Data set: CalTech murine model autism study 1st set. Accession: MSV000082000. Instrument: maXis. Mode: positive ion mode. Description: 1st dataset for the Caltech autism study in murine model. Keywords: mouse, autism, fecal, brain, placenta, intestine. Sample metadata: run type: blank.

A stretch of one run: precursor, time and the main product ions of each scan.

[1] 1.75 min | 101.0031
#Peak m/z	RelativeIntensity
79.0225	632
83.0154	250
86.0032	395
88.0239	2791
95.0151	461
97.0284	2250
101.0031	10000

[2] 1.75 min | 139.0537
#Peak m/z	RelativeIntensity
79.0219	6689
97.9952	994
108.0190	706
116.0070	5454
116.9756	596
117.0034	1281
125.0108	10000
126.0073	2207
134.9904	1060
139.0561	1214

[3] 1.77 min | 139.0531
#Peak m/z	RelativeIntensity
79.0223	7339
80.0255	1500
97.9952	750
116.0056	10000
117.0009	1522
125.0112	3137
126.0081	750
126.9837	955
128.0157	1046
135.9940	773

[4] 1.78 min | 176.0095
#Peak m/z	RelativeIntensity
106.9968	252
116.0056	1197
116.1193	205
125.0125	1176
127.0179	226
137.0033	834
146.0071	10000
147.0047	1570
157.1227	304

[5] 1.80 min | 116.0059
#Peak m/z	RelativeIntensity
87.0417	497
95.0053	671
97.0780	746
107.0016	2313
108.0001	597
108.9577	597
112.9728	473
113.0226	696
116.0055	10000

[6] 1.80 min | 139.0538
#Peak m/z	RelativeIntensity
79.0220	10000
80.0246	891
96.0056	779
107.9957	847
115.9750	891
116.0062	8599
117.0053	1069
117.9958	779
125.0102	8906
126.0072	2917

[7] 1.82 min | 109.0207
#Peak m/z	RelativeIntensity
76.9990	1422
86.0039	2544
87.0084	1035
88.0212	1337
95.0089	10000
95.9834	1293
96.0101	5303
104.0112	1207
107.1399	1078
109.0225	1982

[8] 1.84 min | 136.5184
#Peak m/z	RelativeIntensity
76.0308	963
97.9955	1333
107.0005	1074
116.0040	9038
123.9906	1111
125.0090	10000
126.0105	1777
129.0848	1741
133.0136	926

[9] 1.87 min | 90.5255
#Peak m/z	RelativeIntensity
79.5230	531
87.0033	2163
87.5860	1470
88.0231	10000

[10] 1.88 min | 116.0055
#Peak m/z	RelativeIntensity
94.0008	1621
106.9959	1305
116.0062	10000

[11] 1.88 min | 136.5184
#Peak m/z	RelativeIntensity
97.9913	1152
106.9988	1030
107.0870	606
114.0238	637
114.9827	757
116.0054	10000
117.0054	848
118.9415	637
124.9906	1364
125.0113	4182

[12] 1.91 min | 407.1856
#Peak m/z	RelativeIntensity
80.0510	1699
114.0538	2505
125.0701	1921
144.0667	1503
161.0921	10000
163.1058	2815
293.1335	1897
341.1263	1543
361.1502	2488
407.1864	2957

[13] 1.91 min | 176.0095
#Peak m/z	RelativeIntensity
101.0044	227
107.0025	234
115.9875	330
116.0051	1422
117.0094	344
125.0112	1526
145.9154	254
145.9796	309
146.0069	10000
147.0091	1539

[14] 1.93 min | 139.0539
#Peak m/z	RelativeIntensity
79.0220	5811
95.0079	623
107.0021	717
116.0052	10000
116.9869	773
117.0039	1339
121.1435	736
125.0117	6621
126.0117	1359
126.9984	660

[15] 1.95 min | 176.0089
#Peak m/z	RelativeIntensity
116.0069	2201
117.0052	368
125.0095	1146
125.0329	205
137.0038	522
146.0067	10000
147.0076	1095
155.0129	543
176.0125	235

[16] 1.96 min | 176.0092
#Peak m/z	RelativeIntensity
116.0043	1225
125.0086	1254
137.0034	539
146.0075	10000
147.0087	1106
148.0041	315
155.0151	424

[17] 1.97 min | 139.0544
#Peak m/z	RelativeIntensity
79.0216	8521
80.0251	533
98.9746	515
116.0051	4795
117.0022	962
120.0043	550
125.0111	10000
126.0107	2166
127.0044	412
134.0201	739

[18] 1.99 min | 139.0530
#Peak m/z	RelativeIntensity
79.0216	4844
106.9996	1732
108.9454	379
116.0062	10000
125.0105	4939
126.0060	1597
127.0084	785
128.0135	839
129.0073	514
134.0150	420

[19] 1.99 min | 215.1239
#Peak m/z	RelativeIntensity
101.0582	755
119.0824	778
125.0076	849
126.9870	731
137.0040	825
146.0098	5542
147.0045	2358
174.0424	731
176.0090	2311
215.1235	10000

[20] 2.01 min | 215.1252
#Peak m/z	RelativeIntensity
85.0648	527
116.0041	2944
125.0120	1164
137.0076	637
146.0086	3274
147.0648	545
148.0058	745
176.0042	618
188.0428	582
215.1246	10000

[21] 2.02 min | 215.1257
#Peak m/z	RelativeIntensity
105.0350	623
107.0020	646
116.1312	901
126.0083	901
140.0174	924
146.0102	2817
147.0027	1362
176.0127	577
204.8827	670
215.1261	10000

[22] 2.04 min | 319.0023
#Peak m/z	RelativeIntensity
114.0550	1356
125.0705	1941
162.9746	4602
163.0948	1462
180.9842	8110
198.9924	3618
240.9871	10000
257.0161	1356
259.0011	1462
272.8140	1516

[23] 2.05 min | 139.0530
#Peak m/z	RelativeIntensity
79.0205	10000
104.0117	1077
106.9989	1033
116.0059	5210
116.0858	725
117.8958	571
118.0006	747
119.0150	615
125.0123	5669
126.0104	1208

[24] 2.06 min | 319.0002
#Peak m/z	RelativeIntensity
125.0723	1031
160.0429	1359
161.0924	900
162.9746	2161
163.1093	2307
168.0661	949
180.9839	10000
198.9977	1849
240.9861	4829
258.9995	3306

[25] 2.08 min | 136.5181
#Peak m/z	RelativeIntensity
95.0088	1245
106.9983	1038
109.1046	1660
115.0277	1702
116.0042	7178
118.0012	1411
122.1631	1370
125.0116	10000
126.0122	1079
134.9957	913

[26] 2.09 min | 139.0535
#Peak m/z	RelativeIntensity
79.0210	10000
80.0222	419
91.0528	545
95.0089	1174
116.0066	8765
125.0102	8701
126.0075	1048
127.0060	1216
137.0233	545
139.0524	378

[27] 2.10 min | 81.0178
#Peak m/z	RelativeIntensity
78.8732	979
79.0204	2203
81.0180	10000

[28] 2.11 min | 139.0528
#Peak m/z	RelativeIntensity
79.0222	6177
116.0045	6870
116.1115	672
117.0052	651
119.0026	714
125.0113	10000
126.0098	2732
128.0335	966
134.9480	798
137.0174	1240

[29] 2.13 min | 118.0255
#Peak m/z	RelativeIntensity
88.9526	6489
97.0173	7015
97.9982	7719
98.9762	4559
107.0176	4033
107.9977	8415
109.9900	4911
116.0040	10000
116.0275	4911

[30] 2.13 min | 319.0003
#Peak m/z	RelativeIntensity
125.0688	2318
160.0448	1633
161.0871	1674
162.9719	4658
163.1091	3689
180.9843	10000
198.9944	6470
240.9869	8247
258.9969	3770
259.9994	2117

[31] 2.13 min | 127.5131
#Peak m/z	RelativeIntensity
109.0175	2212
114.9691	752
116.0036	4026
117.0040	1460
125.0116	10000

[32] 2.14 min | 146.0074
#Peak m/z	RelativeIntensity
86.0041	440
107.0056	483
111.1195	384
115.9874	426
116.0057	2188
123.9924	2188
125.0102	1946
134.0420	469
137.0051	895
146.0068	10000

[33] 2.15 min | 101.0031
#Peak m/z	RelativeIntensity
79.0205	1306
85.9879	344
88.0227	3289
88.0691	330
90.9466	440
95.0100	1458
97.0289	2793
98.0039	371
101.0027	10000

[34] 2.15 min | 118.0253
#Peak m/z	RelativeIntensity
107.0027	1460
109.0217	1685
116.0034	10000

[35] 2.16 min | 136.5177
#Peak m/z	RelativeIntensity
79.0228	1709
90.9479	641
94.0678	449
95.0093	684
109.0642	620
111.8829	983
116.0051	10000
116.9999	620
125.0100	5811
125.0931	812

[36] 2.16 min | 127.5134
#Peak m/z	RelativeIntensity
114.9840	707
116.0058	10000
116.9858	1582
117.0073	4006
117.9084	640
123.9924	1919
125.0119	8047
126.0087	1549

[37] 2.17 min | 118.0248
#Peak m/z	RelativeIntensity
79.0223	1919
90.9451	1519
97.0563	2159
98.9730	2079
107.0170	2878
113.9627	2239
116.0058	10000

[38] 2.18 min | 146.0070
#Peak m/z	RelativeIntensity
82.0588	610
104.0049	438
114.0557	970
116.0057	3223
122.9847	908
123.9918	3271
124.0198	548
125.0113	4163
137.0011	516
146.0066	10000

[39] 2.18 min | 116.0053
#Peak m/z	RelativeIntensity
88.0769	1016
97.0753	1719
97.9919	1836
106.9478	1367
116.0049	10000

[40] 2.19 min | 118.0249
#Peak m/z	RelativeIntensity
95.0094	944
98.0931	595
100.0501	1119
116.0052	10000
116.1094	875
118.0258	1119

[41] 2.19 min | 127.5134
#Peak m/z	RelativeIntensity
108.0013	1057
109.0619	772
110.0961	772
116.0075	10000
116.9758	1260
117.0066	4431
123.9903	3740
125.0098	9146
125.0327	1138

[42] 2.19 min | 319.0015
#Peak m/z	RelativeIntensity
114.0577	1043
125.0704	1159
162.9737	3511
163.1052	1010
180.9848	10000
198.9940	4834
240.9865	4966
241.9937	1274
242.9888	1705
259.0032	977

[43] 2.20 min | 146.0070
#Peak m/z	RelativeIntensity
114.9025	970
114.9890	1132
116.0071	5850
122.0161	1078
122.9944	1698
123.9907	2642
124.9901	1644
125.0099	2372
137.0034	944
146.0069	10000

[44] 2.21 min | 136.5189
#Peak m/z	RelativeIntensity
79.0216	3508
92.9786	931
107.0032	2050
116.0044	6211
117.0023	1460
117.9990	931
119.1116	1118
123.9940	3757
125.0113	10000
126.0129	901

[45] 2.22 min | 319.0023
#Peak m/z	RelativeIntensity
125.0720	1104
161.0945	2185
162.9761	5430
163.1075	2996
180.9845	10000
198.9946	6733
240.9863	9976
241.9891	2297
258.9996	4167
276.1105	1306

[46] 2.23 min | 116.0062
#Peak m/z	RelativeIntensity
86.0062	1913
87.0434	986
95.0097	782
97.0649	464
106.9988	1768
116.0069	10000

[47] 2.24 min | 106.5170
#Peak m/z	RelativeIntensity
79.0215	10000
88.5059	9375
99.4900	10000
103.0088	8125

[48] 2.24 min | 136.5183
#Peak m/z	RelativeIntensity
79.0210	613
91.0547	490
104.0162	735
107.0031	771
109.0666	508
116.0055	10000
117.0016	806
123.9892	560
125.0106	5815
126.0061	560

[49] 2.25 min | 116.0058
#Peak m/z	RelativeIntensity
88.0731	695
90.9472	718
95.0135	833
107.0014	1459
109.9888	810
116.0069	10000

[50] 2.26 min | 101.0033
#Peak m/z	RelativeIntensity
84.0762	1050
85.9927	1829
87.0029	1050
88.0240	5566
95.0114	1245
97.0276	4553
101.0029	10000

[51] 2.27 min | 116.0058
#Peak m/z	RelativeIntensity
88.0793	576
91.9570	499
94.0303	499
95.0103	1094
96.9884	518
102.0558	403
104.0116	499
106.9988	902
113.9641	461
116.0060	10000

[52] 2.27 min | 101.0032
#Peak m/z	RelativeIntensity
79.0197	2266
86.0049	939
87.9266	550
88.0243	4500
90.9464	1036
95.0095	3948
97.0265	2233
101.0030	10000

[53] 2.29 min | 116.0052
#Peak m/z	RelativeIntensity
83.9772	485
97.0635	277
99.9001	1063
105.9434	762
113.9653	601
116.0063	10000

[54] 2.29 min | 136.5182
#Peak m/z	RelativeIntensity
78.9501	1212
87.9097	1267
95.0119	1577
105.0156	901
106.9975	930
116.0062	10000
116.9085	789
124.0149	958
125.0100	8452
126.0077	930

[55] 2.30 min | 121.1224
#Peak m/z	RelativeIntensity
79.0758	3113
95.0096	10000
104.0145	2075
107.0168	1370
109.0221	4607
115.8534	789
118.0008	1245
118.0245	4233
121.1251	996

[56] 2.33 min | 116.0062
#Peak m/z	RelativeIntensity
86.0037	315
106.9975	512
116.0080	10000

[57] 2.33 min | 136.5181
#Peak m/z	RelativeIntensity
79.0217	1052
86.0059	660
107.0776	453
116.0057	10000
116.0277	639
117.0049	763
123.9921	474
125.0094	6353
132.9998	742
134.9168	371

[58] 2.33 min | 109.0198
#Peak m/z	RelativeIntensity
86.0062	4807
87.0042	9937
95.0098	5259
96.0092	10000
99.9478	1538
104.0179	2051
105.0154	2179

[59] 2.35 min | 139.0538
#Peak m/z	RelativeIntensity
79.0216	6147
95.0096	535
106.9969	1157
115.9839	466
116.0059	10000
117.0046	2383
118.0247	847
125.0093	8447
126.0096	743
128.0489	605

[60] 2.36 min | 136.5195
#Peak m/z	RelativeIntensity
79.0220	822
87.0431	548
107.0080	548
108.0174	582
116.0058	8921
117.0976	753
122.9377	548
123.9840	616
125.0109	10000
126.0103	685

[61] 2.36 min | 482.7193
#Peak m/z	RelativeIntensity
84.0802	1550
143.0821	2520
161.0926	10000
162.0854	2015
279.0668	1550
442.4498	1705
459.4995	1511
469.8712	1628
472.4129	2209
482.7189	6396

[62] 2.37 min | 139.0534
#Peak m/z	RelativeIntensity
79.0212	10000
85.9994	811
107.0027	1647
107.9833	934
116.0062	9434
117.0036	1572
125.0104	4841
126.0086	1475
127.0003	737
134.0154	762

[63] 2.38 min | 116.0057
#Peak m/z	RelativeIntensity
75.0015	482
86.0669	425
95.0102	444
107.0009	540
108.0009	1042
108.9934	695
112.9125	386
116.0050	10000

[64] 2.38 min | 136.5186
#Peak m/z	RelativeIntensity
79.0219	1721
86.0043	1245
104.0146	916
107.0017	1062
115.9697	916
116.0074	8755
116.1070	1172
117.0053	1318
125.0109	10000
133.9821	989

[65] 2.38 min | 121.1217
#Peak m/z	RelativeIntensity
79.0213	1979
79.0710	1823
86.0004	1979
95.0088	3699
98.0139	2917
100.0156	1562
107.0173	3958
109.0184	2969
116.0231	2084
118.0231	10000

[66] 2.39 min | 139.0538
#Peak m/z	RelativeIntensity
79.0213	9648
97.9947	851
116.0057	10000
116.0915	747
116.1408	872
117.0028	996
125.0114	8857
126.0129	872
127.0041	1411
136.0066	830

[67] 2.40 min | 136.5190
#Peak m/z	RelativeIntensity
79.0238	1661
107.0459	573
114.9981	717
116.0074	10000
125.0122	2751

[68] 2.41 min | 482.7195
#Peak m/z	RelativeIntensity
160.0434	5259
161.0913	10000
165.0683	2019
202.1025	1691
299.7568	1783
333.1355	1783
405.7100	1831
423.2425	2394
455.2320	3098
482.7193	3428

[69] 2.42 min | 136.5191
#Peak m/z	RelativeIntensity
79.0204	1809
80.0325	571
95.0086	1405
104.0131	786
116.0057	10000
117.9997	524
125.0102	8169

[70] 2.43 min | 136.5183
#Peak m/z	RelativeIntensity
79.0221	1125
86.0020	665
95.0875	614
107.0017	1791
113.0232	997
115.9857	716
116.0067	10000
117.0032	690
125.0107	6597
126.0076	1023

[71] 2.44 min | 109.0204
#Peak m/z	RelativeIntensity
86.0021	3965
87.0050	10000
90.9487	2703
95.0100	2612
96.0086	3513
98.0164	5767
100.9457	2433
102.0078	5044
105.0150	8467
106.9872	2883

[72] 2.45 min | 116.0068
#Peak m/z	RelativeIntensity
97.9964	1367
98.0605	1025
102.9893	1282
104.0133	1196
107.0006	2008
116.0052	10000

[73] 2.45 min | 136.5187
#Peak m/z	RelativeIntensity
79.0202	1294
95.0102	540
97.9958	792
104.0160	482
106.0794	676
106.9976	1506
107.1390	676
116.0045	10000
117.0043	521
125.0100	3418

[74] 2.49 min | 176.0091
#Peak m/z	RelativeIntensity
116.0065	1514
117.0037	475
119.1327	203
125.0098	1292
137.0048	703
146.0071	10000
147.0064	1395
155.0117	247

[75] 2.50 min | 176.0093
#Peak m/z	RelativeIntensity
116.0066	1659
117.0046	342
125.0105	1111
137.0025	1289
146.0074	10000
147.0046	1538
155.0084	508

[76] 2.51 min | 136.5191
#Peak m/z	RelativeIntensity
79.0093	958
79.0212	1649
95.0097	1304
96.9869	825
97.9962	1170
116.0053	7925
117.0064	1729
117.9598	665
125.0109	10000
128.9942	745

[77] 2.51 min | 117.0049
#Peak m/z	RelativeIntensity
86.0054	4129
104.0150	3369
106.0113	3695
109.0161	3803
117.0052	10000

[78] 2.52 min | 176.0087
#Peak m/z	RelativeIntensity
116.0051	1115
117.0052	279
125.0099	955
126.0095	274
136.0267	213
137.0014	704
146.0070	10000
147.0024	941
155.0117	458
176.0076	397

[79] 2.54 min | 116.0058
#Peak m/z	RelativeIntensity
78.9977	389
90.9403	609
95.0074	1133
96.9920	372
97.9954	491
116.0052	10000

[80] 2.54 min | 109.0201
#Peak m/z	RelativeIntensity
86.0054	2927
86.9596	1805
87.0033	3562
95.0112	2976
96.0102	10000
99.0156	1610
100.0170	1854
104.0040	1561
107.0197	3074
109.0215	1561

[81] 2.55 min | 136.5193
#Peak m/z	RelativeIntensity
79.0205	792
95.0081	695
95.0475	551
97.9956	695
106.9987	2039
107.9789	839
115.0271	600
116.0045	10000
125.0121	6885
126.0078	887

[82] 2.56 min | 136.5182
#Peak m/z	RelativeIntensity
79.0230	1370
105.9345	565
107.0032	1666
116.0042	10000
117.9828	446
119.0313	595
125.0093	2649
127.0400	833
132.9982	1161
134.0413	952

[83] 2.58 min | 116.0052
#Peak m/z	RelativeIntensity
97.9898	759
116.0065	10000

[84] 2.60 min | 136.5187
#Peak m/z	RelativeIntensity
79.0221	1036
95.0097	829
108.9278	674
116.0054	8315
119.0457	648
120.0438	518
120.8902	777
123.9914	751
125.0109	10000
134.0201	674

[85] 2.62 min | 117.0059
#Peak m/z	RelativeIntensity
76.0376	4667
76.9319	4446
95.0071	4446
100.0750	5779
104.0131	10000

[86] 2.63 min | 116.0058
#Peak m/z	RelativeIntensity
115.0889	652
115.1085	978
115.9643	942
116.0052	10000
116.0629	1014
116.1035	1268

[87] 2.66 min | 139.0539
#Peak m/z	RelativeIntensity
79.0221	6235
97.9970	1183
108.0035	1631
109.0238	645
116.0058	8442
117.0015	986
125.0090	10000
126.0065	2258
126.9966	645
128.0134	896

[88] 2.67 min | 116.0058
#Peak m/z	RelativeIntensity
107.9973	932
108.0113	932
111.9553	819
116.0047	10000

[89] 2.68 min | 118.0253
#Peak m/z	RelativeIntensity
76.0507	1405
95.0082	1514
116.0038	10000

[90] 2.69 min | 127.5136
#Peak m/z	RelativeIntensity
93.0372	2230
105.9997	1423
106.9993	1077
107.9994	1270
116.0069	6460
116.9983	807
118.9658	654
123.9928	846
125.0107	10000

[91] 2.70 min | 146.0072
#Peak m/z	RelativeIntensity
114.0138	529
114.9916	916
116.0060	4048
116.1474	544
116.9984	558
123.9940	1273
125.0131	2189
126.0076	944
137.0016	1903
146.0073	10000

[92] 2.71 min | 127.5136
#Peak m/z	RelativeIntensity
79.0226	921
100.9416	614
104.9994	702
107.0002	1710
116.0065	10000
117.0067	3245
117.9775	1404
123.9932	2106
124.9898	1009
125.0102	4934

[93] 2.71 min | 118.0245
#Peak m/z	RelativeIntensity
76.9963	1872
78.0099	1337
85.9471	1176
87.0067	2031
95.0078	1496
99.9818	1283
101.0914	1283
108.9978	1603
116.0054	10000
116.0240	1765

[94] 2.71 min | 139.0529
#Peak m/z	RelativeIntensity
79.0212	5439
98.9921	518
106.9995	674
109.0218	777
115.0060	622
116.0056	10000
117.0029	1122
120.9937	484
125.0113	9463
126.0069	1071

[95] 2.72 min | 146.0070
#Peak m/z	RelativeIntensity
93.0361	561
107.0032	646
116.0043	3298
117.0079	850
122.0184	612
123.0229	629
123.9915	2908
125.0126	1293
141.0595	629
146.0076	10000

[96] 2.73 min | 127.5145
#Peak m/z	RelativeIntensity
108.0012	1281
111.0461	868
114.9871	1694
116.0063	5288
116.0675	1240
116.9716	1322
117.0063	2356
123.9898	3596
125.0116	10000
126.0083	620

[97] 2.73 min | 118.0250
#Peak m/z	RelativeIntensity
78.0140	3793
95.0107	4482
106.0204	3104
107.1103	2988
107.9959	4366
114.0256	3906
116.0046	10000
118.0226	4942

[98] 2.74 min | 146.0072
#Peak m/z	RelativeIntensity
107.1084	654
114.9880	919
116.0064	3340
123.0033	548
123.9928	1484
125.0110	5723
126.0095	601
135.0400	512
136.0026	601
146.0060	10000

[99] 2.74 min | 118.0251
#Peak m/z	RelativeIntensity
97.0160	3303
106.0128	3129
116.0043	10000
118.0250	3477

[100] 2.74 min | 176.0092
#Peak m/z	RelativeIntensity
115.9789	552
116.0054	2932
116.1275	383
117.0085	575
125.0114	2323
137.0033	428
146.0084	10000
147.0051	1387
148.0085	406
155.0125	518
